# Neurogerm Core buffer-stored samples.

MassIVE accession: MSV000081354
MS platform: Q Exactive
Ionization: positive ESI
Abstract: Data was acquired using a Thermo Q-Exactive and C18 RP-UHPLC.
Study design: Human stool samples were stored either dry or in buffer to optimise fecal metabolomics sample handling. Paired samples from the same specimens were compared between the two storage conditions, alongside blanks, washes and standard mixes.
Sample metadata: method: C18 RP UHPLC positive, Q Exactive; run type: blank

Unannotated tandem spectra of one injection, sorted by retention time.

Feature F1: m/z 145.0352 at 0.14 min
- minor (below 8%): 121.966, 99.044, 97.008
- moderate (8-33%): 120.981, 102.970
- major (above 33% of base peak): 122.019, 84.960

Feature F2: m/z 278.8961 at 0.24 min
- minor (below 8%): 255.929, 244.879, 219.057, 218.991, 167.034, 84.960
- moderate (8-33%): 254.932, 236.919, 175.024, 90.977, 80.948
- major (above 33% of base peak): 255.881, 149.023, 60.056

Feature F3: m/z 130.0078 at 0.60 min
- minor (below 8%): 125.961, 120.024, 107.950, 88.953, 84.081, 77.999
- moderate (8-33%): 97.008, 96.009
- major (above 33% of base peak): 113.964, 87.004

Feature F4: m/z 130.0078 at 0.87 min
- minor (below 8%): 120.024, 107.950, 86.006, 84.044, 77.999, 71.930
- moderate (8-33%): 125.961, 97.008, 96.009, 88.953, 84.081
- major (above 33% of base peak): 113.964, 87.004

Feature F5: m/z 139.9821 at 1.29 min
- minor (below 8%): 117.966, 98.956, 74.097
- moderate (8-33%): 80.945, 56.965
- major (above 33% of base peak): 139.982, 116.966

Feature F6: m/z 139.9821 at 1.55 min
- minor (below 8%): 117.966, 98.956, 74.097
- moderate (8-33%): 80.945, 56.965
- major (above 33% of base peak): 139.982, 116.966

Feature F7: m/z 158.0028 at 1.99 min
- minor (below 8%): 125.961, 114.972, 107.951, 90.948, 88.968, 78.997
- moderate (8-33%): 153.956, 146.961, 135.945, 128.951, 55.935
- major (above 33% of base peak): 125.003, 106.992, 97.008

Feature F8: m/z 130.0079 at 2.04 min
- minor (below 8%): 125.961, 120.024, 86.007, 84.044, 77.999
- moderate (8-33%): 97.008, 96.009, 88.953, 84.081
- major (above 33% of base peak): 113.964, 87.004

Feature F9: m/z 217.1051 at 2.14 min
- minor (below 8%): 193.946, 155.070
- major (above 33% of base peak): 217.105, 194.944, 80.948

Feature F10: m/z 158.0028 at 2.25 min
- minor (below 8%): 125.961, 114.971, 107.950, 90.948, 88.968, 78.997
- moderate (8-33%): 153.956, 146.961, 135.945, 128.951, 55.935
- major (above 33% of base peak): 125.003, 106.992, 97.008

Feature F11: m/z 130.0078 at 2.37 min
- minor (below 8%): 88.953, 86.006, 84.081, 77.999
- moderate (8-33%): 97.008, 96.009
- major (above 33% of base peak): 113.964, 87.004

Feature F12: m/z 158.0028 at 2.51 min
- minor (below 8%): 125.961, 114.972, 90.948, 78.997
- moderate (8-33%): 153.956, 146.961, 135.945, 128.951, 55.935
- major (above 33% of base peak): 125.003, 106.992, 97.008

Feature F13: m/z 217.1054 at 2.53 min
- minor (below 8%): 176.105, 173.096, 130.032, 128.951, 90.976, 85.122
- moderate (8-33%): 176.972, 173.081, 155.071, 111.044
- major (above 33% of base peak): 217.105, 194.943, 80.948

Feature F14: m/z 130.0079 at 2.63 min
- minor (below 8%): 120.023, 88.953, 86.006, 84.081, 77.999
- moderate (8-33%): 97.008, 96.009
- major (above 33% of base peak): 113.964, 87.004

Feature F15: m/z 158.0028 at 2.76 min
- minor (below 8%): 125.961, 107.951, 90.948, 88.968, 78.997
- moderate (8-33%): 153.956, 146.961, 135.945, 128.951, 55.935
- major (above 33% of base peak): 125.002, 106.992, 97.008

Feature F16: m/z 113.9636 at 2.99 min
- minor (below 8%): 100.024, 91.001
- moderate (8-33%): 113.964, 108.958, 96.081, 90.948, 80.035
- major (above 33% of base peak): 72.937, 71.029

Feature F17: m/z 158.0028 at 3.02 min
- minor (below 8%): 153.956, 125.961, 90.977, 90.948, 78.997
- moderate (8-33%): 146.961, 135.945, 128.951, 55.935
- major (above 33% of base peak): 125.002, 106.992, 97.008

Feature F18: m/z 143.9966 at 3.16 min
- minor (below 8%): 121.966, 97.008
- moderate (8-33%): 120.981, 120.023, 102.970, 70.013, 56.965
- major (above 33% of base peak): 122.019, 88.023, 84.960, 79.018

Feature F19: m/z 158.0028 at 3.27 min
- minor (below 8%): 125.961, 90.977, 90.948, 78.997
- moderate (8-33%): 153.956, 146.961, 135.945, 128.951, 55.935
- major (above 33% of base peak): 125.002, 106.992, 97.008

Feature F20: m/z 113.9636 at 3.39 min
- minor (below 8%): 113.964, 108.958, 100.024
- moderate (8-33%): 96.081, 90.948, 80.035
- major (above 33% of base peak): 72.937, 71.029

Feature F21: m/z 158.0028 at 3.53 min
- minor (below 8%): 125.961, 114.971, 90.977, 90.948, 78.997, 56.965
- moderate (8-33%): 153.956, 146.961, 135.945, 128.951, 55.935
- major (above 33% of base peak): 125.002, 106.992, 97.008

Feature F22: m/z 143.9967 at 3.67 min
- minor (below 8%): 121.966
- moderate (8-33%): 120.981, 120.024, 102.970, 70.013, 56.965
- major (above 33% of base peak): 122.019, 88.023, 84.960, 79.018

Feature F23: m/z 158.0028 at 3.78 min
- minor (below 8%): 153.956, 125.961, 90.948, 78.997, 56.965
- moderate (8-33%): 146.961, 135.945, 128.951, 90.977, 55.935
- major (above 33% of base peak): 125.003, 106.992, 97.008

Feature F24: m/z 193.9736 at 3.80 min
- minor (below 8%): 170.973, 107.049
- moderate (8-33%): 58.066
- major (above 33% of base peak): 135.044

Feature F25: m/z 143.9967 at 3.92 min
- minor (below 8%): 121.966, 120.981, 120.024
- moderate (8-33%): 122.019, 102.970, 70.013, 56.965
- major (above 33% of base peak): 88.023, 84.960, 79.018

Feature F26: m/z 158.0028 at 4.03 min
- minor (below 8%): 153.956, 125.961, 114.971, 78.997, 60.045, 56.965
- moderate (8-33%): 146.961, 135.945, 128.951, 90.977, 55.935
- major (above 33% of base peak): 125.002, 106.992, 97.008

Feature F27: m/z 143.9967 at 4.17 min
- minor (below 8%): 121.966, 120.981, 120.024, 102.970
- moderate (8-33%): 122.019, 84.960, 70.013, 56.965
- major (above 33% of base peak): 88.023, 79.018

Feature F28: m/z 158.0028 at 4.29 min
- minor (below 8%): 125.961
- moderate (8-33%): 153.956, 146.961, 135.945, 128.951, 102.091, 90.977, 78.997, 56.965, 55.935
- major (above 33% of base peak): 125.003, 106.992, 97.008

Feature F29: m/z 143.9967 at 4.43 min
- minor (below 8%): 121.966, 102.970
- moderate (8-33%): 122.019, 84.960, 70.013, 56.965
- major (above 33% of base peak): 88.023, 79.018

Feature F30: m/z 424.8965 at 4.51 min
- minor (below 8%): 346.012, 271.979, 225.927, 123.876, 82.991, 82.981, 80.948
- major (above 33% of base peak): 288.922, 220.935, 90.977

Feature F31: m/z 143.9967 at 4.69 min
- minor (below 8%): 121.966, 102.970
- moderate (8-33%): 122.019, 84.960, 70.013, 56.965
- major (above 33% of base peak): 88.023, 79.018

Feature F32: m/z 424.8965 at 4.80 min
- minor (below 8%): 348.995, 293.286, 135.917, 83.939, 80.948
- moderate (8-33%): 288.922, 101.060
- major (above 33% of base peak): 220.935, 90.977

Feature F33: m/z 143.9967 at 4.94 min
- minor (below 8%): 121.966, 102.970
- moderate (8-33%): 122.019, 84.960, 70.013, 56.965
- major (above 33% of base peak): 88.023, 79.018

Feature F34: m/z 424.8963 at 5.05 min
- minor (below 8%): 80.948
- major (above 33% of base peak): 288.921, 220.935, 90.977

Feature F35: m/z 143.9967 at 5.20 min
- moderate (8-33%): 122.019, 121.966, 84.960, 70.013, 56.965
- major (above 33% of base peak): 88.023, 79.018

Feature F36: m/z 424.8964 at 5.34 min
- minor (below 8%): 318.984
- major (above 33% of base peak): 288.922, 220.935, 90.977

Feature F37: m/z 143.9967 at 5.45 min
- minor (below 8%): 122.019
- moderate (8-33%): 121.966, 84.960, 70.013, 56.965
- major (above 33% of base peak): 88.023, 79.018

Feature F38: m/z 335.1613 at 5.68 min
- minor (below 8%): 226.949, 149.885, 92.953
- moderate (8-33%): 158.964, 90.977, 80.948
- major (above 33% of base peak): 335.160

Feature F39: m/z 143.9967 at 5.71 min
- minor (below 8%): 122.019
- moderate (8-33%): 121.966, 84.960, 70.013, 56.965
- major (above 33% of base peak): 88.023, 79.018

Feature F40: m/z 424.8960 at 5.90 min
- minor (below 8%): 80.948
- major (above 33% of base peak): 288.921, 220.934, 90.977

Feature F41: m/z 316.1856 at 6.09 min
- minor (below 8%): 80.948
- moderate (8-33%): 150.063
- major (above 33% of base peak): 316.185, 149.060

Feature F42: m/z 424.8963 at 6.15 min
- minor (below 8%): 80.948
- moderate (8-33%): 288.921
- major (above 33% of base peak): 220.934, 90.977

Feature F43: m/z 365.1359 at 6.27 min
- minor (below 8%): 126.145, 72.942, 57.070
- moderate (8-33%): 91.928, 90.977, 80.948
- major (above 33% of base peak): 365.135

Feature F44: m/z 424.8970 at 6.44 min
- major (above 33% of base peak): 288.922, 220.935, 90.977

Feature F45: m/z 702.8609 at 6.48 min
- minor (below 8%): 563.355, 226.972, 225.268, 127.832, 115.910, 91.032
- moderate (8-33%): 362.925
- major (above 33% of base peak): 226.951, 158.964, 90.977

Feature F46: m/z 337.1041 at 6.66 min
- minor (below 8%): 264.161, 231.009, 148.818, 82.945, 57.070
- moderate (8-33%): 90.976
- major (above 33% of base peak): 337.104, 80.948

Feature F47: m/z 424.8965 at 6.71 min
- moderate (8-33%): 288.922
- major (above 33% of base peak): 220.935, 90.977

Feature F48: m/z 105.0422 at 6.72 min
- minor (below 8%): 96.044, 88.099, 64.955, 61.040
- moderate (8-33%): 95.049, 90.020, 81.015, 58.066
- major (above 33% of base peak): 105.045, 64.016, 60.958

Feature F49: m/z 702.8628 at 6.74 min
- minor (below 8%): 678.357, 639.673, 558.952, 537.970, 396.678, 294.938
- moderate (8-33%): 362.926
- major (above 33% of base peak): 226.952, 158.964, 90.977

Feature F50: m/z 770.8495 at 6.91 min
- minor (below 8%): 745.814, 621.693, 536.428, 430.916, 362.927, 266.107, 252.233, 235.283, 168.816, 122.900
- major (above 33% of base peak): 226.951, 158.964, 90.977

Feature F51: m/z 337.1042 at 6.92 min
- minor (below 8%): 327.272, 253.796, 138.892, 82.945, 56.896
- moderate (8-33%): 151.096, 90.976, 80.948
- major (above 33% of base peak): 337.104, 89.060

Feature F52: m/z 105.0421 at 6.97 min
- minor (below 8%): 95.049, 90.020
- moderate (8-33%): 81.015, 58.066
- major (above 33% of base peak): 105.045, 64.016, 60.958

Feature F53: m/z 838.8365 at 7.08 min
- minor (below 8%): 805.102, 358.096, 220.179, 108.025
- moderate (8-33%): 362.927
- major (above 33% of base peak): 226.952, 158.964, 90.976

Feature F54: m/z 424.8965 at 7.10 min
- moderate (8-33%): 288.922
- major (above 33% of base peak): 220.934, 90.977

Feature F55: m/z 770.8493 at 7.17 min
- minor (below 8%): 430.910, 362.927, 294.938
- major (above 33% of base peak): 226.952, 158.964, 90.977

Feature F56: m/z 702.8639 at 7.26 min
- moderate (8-33%): 362.927
- major (above 33% of base peak): 226.952, 158.964, 90.977

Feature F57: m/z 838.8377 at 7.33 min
- minor (below 8%): 430.914
- moderate (8-33%): 362.927
- major (above 33% of base peak): 226.952, 158.964, 90.977

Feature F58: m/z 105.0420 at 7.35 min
- minor (below 8%): 96.044, 90.019, 64.909
- moderate (8-33%): 81.014, 60.958, 58.066
- major (above 33% of base peak): 105.045, 64.016

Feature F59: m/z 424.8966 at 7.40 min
- minor (below 8%): 147.186, 82.945, 80.948
- major (above 33% of base peak): 288.922, 220.935, 90.977

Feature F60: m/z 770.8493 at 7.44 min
- minor (below 8%): 430.912
- moderate (8-33%): 362.927
- major (above 33% of base peak): 226.952, 158.964, 90.977
